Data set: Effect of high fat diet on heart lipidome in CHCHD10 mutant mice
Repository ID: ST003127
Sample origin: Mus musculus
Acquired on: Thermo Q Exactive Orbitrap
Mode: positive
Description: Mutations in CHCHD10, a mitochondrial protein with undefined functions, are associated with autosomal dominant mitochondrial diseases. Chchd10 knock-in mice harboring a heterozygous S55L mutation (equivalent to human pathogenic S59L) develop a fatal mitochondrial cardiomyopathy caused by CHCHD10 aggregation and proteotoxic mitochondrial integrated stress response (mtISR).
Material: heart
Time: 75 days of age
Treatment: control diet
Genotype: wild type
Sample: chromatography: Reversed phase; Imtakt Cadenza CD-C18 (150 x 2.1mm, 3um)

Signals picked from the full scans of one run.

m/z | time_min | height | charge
1081.745 | 21.81 | 2.4e5 | -
580.639 | 21.83 | 2.4e6 | 1
666.639 | 21.83 | 1.5e6 | 1
792.671 | 21.83 | 8.3e5 | 1
553.390 | 21.83 | 4.2e5 | -
596.598 | 21.85 | 1.2e6 | 1
740.615 | 21.85 | 6.3e5 | 1
784.665 | 21.85 | 4.7e5 | 1
618.578 | 21.85 | 4.0e5 | 1
745.570 | 21.85 | 2.7e5 | 1
716.618 | 21.87 | 2.9e6 | 1
721.574 | 21.87 | 1.2e6 | 1
737.548 | 21.87 | 4.1e5 | 1
810.682 | 21.87 | 2.9e5 | 1
852.647 | 21.89 | 1.0e6 | -
802.632 | 21.89 | 8.1e5 | 1
714.604 | 21.89 | 5.3e5 | -
824.614 | 21.89 | 3.2e5 | 1
678.604 | 21.89 | 2.7e5 | -
695.558 | 21.91 | 2.1e6 | 1
695.701 | 21.91 | 7.2e5 | 1
652.634 | 21.91 | 5.4e5 | 1
711.532 | 21.91 | 5.1e5 | 1
693.518 | 21.91 | 2.7e5 | 1
682.612 | 21.91 | 2.4e5 | 1
655.566 | 21.93 | 2.1e6 | 1
672.593 | 21.93 | 1.6e6 | 1
640.623 | 21.93 | 1.3e6 | 1
677.548 | 21.93 | 1.3e6 | 1
709.718 | 21.93 | 9.2e5 | 1
647.557 | 21.93 | 6.5e5 | -
653.549 | 21.93 | 6.2e5 | -
662.605 | 21.93 | 5.8e5 | 1
832.676 | 21.93 | 5.7e5 | 1
660.630 | 21.93 | 5.7e5 | 1
797.454 | 21.93 | 3.3e5 | 1
715.559 | 21.93 | 3.2e5 | 1
572.576 | 21.93 | 3.1e5 | 1
903.747 | 21.93 | 3.1e5 | -
858.693 | 21.95 | 7.7e5 | 1
648.592 | 21.95 | 4.8e5 | 1
628.552 | 21.95 | 4.6e5 | -
654.569 | 21.95 | 4.5e5 | -
637.556 | 21.95 | 3.0e5 | -
908.707 | 21.95 | 2.2e5 | -
907.699 | 21.95 | 2.2e5 | -
818.718 | 21.97 | 1.8e6 | 1
741.572 | 21.97 | 2.4e5 | -
834.679 | 21.99 | 3.7e6 | 1
812.697 | 21.99 | 3.0e6 | 1
794.686 | 21.99 | 7.9e5 | 1
678.650 | 21.99 | 4.6e5 | 1
902.744 | 21.99 | 4.0e5 | -
736.735 | 21.99 | 3.5e5 | -
666.686 | 22.01 | 2.0e6 | 1
652.673 | 22.01 | 1.1e6 | 1
851.696 | 22.01 | 1.1e6 | 1
637.636 | 22.01 | 7.2e5 | 1
856.714 | 22.01 | 6.3e5 | 1
1186.188 | 22.01 | 4.8e5 | 1
310.310 | 22.01 | 3.4e5 | -
646.577 | 22.01 | 3.3e5 | -
850.655 | 22.01 | 3.3e5 | 1
361.273 | 22.01 | 3.1e5 | -
782.687 | 22.01 | 2.4e5 | -
936.675 | 22.01 | 2.4e5 | 1
592.676 | 22.03 | 3.9e6 | 1
615.578 | 22.03 | 3.3e6 | -
928.761 | 22.03 | 2.4e5 | -
743.639 | 22.05 | 2.2e5 | -
680.584 | 22.07 | 9.5e5 | 1
651.651 | 22.07 | 5.5e5 | -
692.656 | 22.07 | 2.8e5 | -
906.259 | 22.09 | 2.6e6 | 1
804.683 | 22.09 | 2.6e6 | 1
1028.789 | 22.09 | 2.1e6 | 1
1033.744 | 22.09 | 1.2e6 | 1
687.532 | 22.09 | 9.3e5 | 1
706.598 | 22.09 | 4.5e5 | 1
1055.726 | 22.09 | 3.7e5 | 1
575.504 | 22.09 | 2.6e5 | 1
838.623 | 22.09 | 2.5e5 | 1
993.751 | 22.09 | 2.4e5 | -
771.737 | 22.09 | 2.4e5 | -
577.519 | 22.11 | 1.3e6 | 1
367.320 | 22.11 | 1.2e6 | 1
614.572 | 22.13 | 3.9e6 | -
619.527 | 22.13 | 2.8e6 | 1
579.535 | 22.13 | 2.6e6 | 1
339.289 | 22.13 | 2.5e6 | 1
631.566 | 22.13 | 2.1e6 | 1
774.356 | 22.13 | 1.2e6 | 1
661.517 | 22.13 | 1.1e6 | 1
758.383 | 22.13 | 6.3e5 | 1
649.575 | 22.13 | 5.8e5 | 1
635.500 | 22.13 | 4.3e5 | 1
730.519 | 22.13 | 3.3e5 | 1
605.550 | 22.15 | 3.6e6 | 1
341.305 | 22.15 | 2.4e6 | 1
753.428 | 22.15 | 1.7e6 | 1
313.273 | 22.15 | 1.1e6 | 1
623.561 | 22.15 | 7.0e5 | 1
581.551 | 22.17 | 1.2e6 | 1
563.539 | 22.17 | 1.1e6 | 1
603.533 | 22.17 | 9.4e5 | 1
657.579 | 22.17 | 8.9e5 | 1
706.681 | 22.17 | 6.7e5 | 1
674.605 | 22.17 | 4.9e5 | 1
911.730 | 22.17 | 4.1e5 | 1
816.647 | 22.17 | 3.6e5 | 1
679.563 | 22.17 | 3.3e5 | -
937.745 | 22.17 | 2.4e5 | 1
686.584 | 22.19 | 1.7e6 | 1
612.607 | 22.19 | 5.3e5 | 1
1054.806 | 22.19 | 4.0e5 | 1
755.588 | 22.19 | 3.8e5 | 1
894.694 | 22.19 | 3.4e5 | 1
638.608 | 22.19 | 2.6e5 | -
692.618 | 22.21 | 2.7e6 | 1
749.748 | 22.21 | 1.8e6 | 1
697.573 | 22.21 | 5.8e5 | 1
482.405 | 22.21 | 2.6e5 | -
787.639 | 22.21 | 2.5e5 | -
872.709 | 22.23 | 4.3e6 | 1
846.694 | 22.23 | 3.1e6 | 1
692.665 | 22.23 | 9.8e5 | 1
654.638 | 22.23 | 9.0e5 | 1
922.724 | 22.23 | 2.8e5 | 1
723.733 | 22.25 | 4.4e6 | 1
709.717 | 22.25 | 3.7e6 | 1
660.568 | 22.25 | 2.3e6 | 1
666.650 | 22.25 | 2.1e6 | 1
586.592 | 22.25 | 1.6e6 | 1
735.733 | 22.25 | 1.4e6 | 1
680.665 | 22.25 | 1.2e6 | 1
264.268 | 22.25 | 5.9e5 | -
721.717 | 22.25 | 4.9e5 | 1
754.655 | 22.25 | 3.9e5 | 1
760.620 | 22.25 | 3.9e5 | 1
780.670 | 22.25 | 3.4e5 | 1
684.651 | 22.25 | 3.2e5 | 1
696.631 | 22.25 | 2.2e5 | -
695.699 | 22.27 | 1.1e6 | 1
580.602 | 22.27 | 8.3e5 | 1
695.502 | 22.27 | 4.4e5 | 1
606.690 | 22.27 | 4.1e5 | -
831.734 | 22.27 | 3.4e5 | 1
826.711 | 22.27 | 3.0e5 | 1
282.279 | 22.27 | 2.8e5 | -
674.644 | 22.27 | 2.4e5 | -
809.698 | 22.29 | 5.6e5 | 1
681.691 | 22.29 | 2.4e5 | -
843.730 | 22.31 | 4.3e6 | 1
607.565 | 22.31 | 6.9e5 | 1
846.636 | 22.31 | 5.0e5 | 1
771.736 | 22.31 | 3.7e5 | 1
1016.765 | 22.31 | 2.9e5 | 1
1121.997 | 22.31 | 2.7e5 | -
788.649 | 22.31 | 2.6e5 | 1
717.621 | 22.31 | 2.2e5 | -
594.581 | 22.33 | 6.9e5 | 1
589.555 | 22.33 | 4.2e5 | 1
767.632 | 22.33 | 2.2e5 | -
749.548 | 22.35 | 2.2e6 | 1
932.789 | 22.35 | 8.3e5 | 1
765.523 | 22.35 | 7.8e5 | 1
898.724 | 22.35 | 4.6e5 | 1
748.527 | 22.35 | 2.5e5 | -
771.603 | 22.37 | 1.4e6 | 1
980.277 | 22.37 | 1.3e6 | 1
906.774 | 22.37 | 1.3e6 | 1
786.639 | 22.37 | 9.8e5 | -
768.671 | 22.37 | 8.2e5 | 1
645.488 | 22.37 | 6.9e5 | 1
467.315 | 22.37 | 4.5e5 | -
610.612 | 22.37 | 4.2e5 | 1
535.379 | 22.37 | 3.9e5 | 1
509.363 | 22.37 | 3.6e5 | -
880.755 | 22.37 | 3.0e5 | 1
455.315 | 22.37 | 2.9e5 | -
791.499 | 22.37 | 2.7e5 | -
399.252 | 22.37 | 2.6e5 | -
441.299 | 22.37 | 2.6e5 | -
591.441 | 22.37 | 2.4e5 | -
523.379 | 22.37 | 2.3e5 | -
835.713 | 22.37 | 2.2e5 | -
718.634 | 22.38 | 1.6e6 | 1
792.553 | 22.38 | 1.3e6 | 1
806.569 | 22.38 | 1.2e6 | -
657.584 | 22.38 | 9.6e5 | -
626.589 | 22.38 | 9.4e5 | 1
782.570 | 22.38 | 7.8e5 | -
813.684 | 22.38 | 6.0e5 | -
577.426 | 22.38 | 4.3e5 | 1
571.473 | 22.38 | 4.0e5 | 1
785.618 | 22.38 | 3.3e5 | -
790.537 | 22.38 | 3.2e5 | -
764.521 | 22.38 | 3.2e5 | -
809.585 | 22.38 | 2.8e5 | -
545.457 | 22.38 | 2.5e5 | -
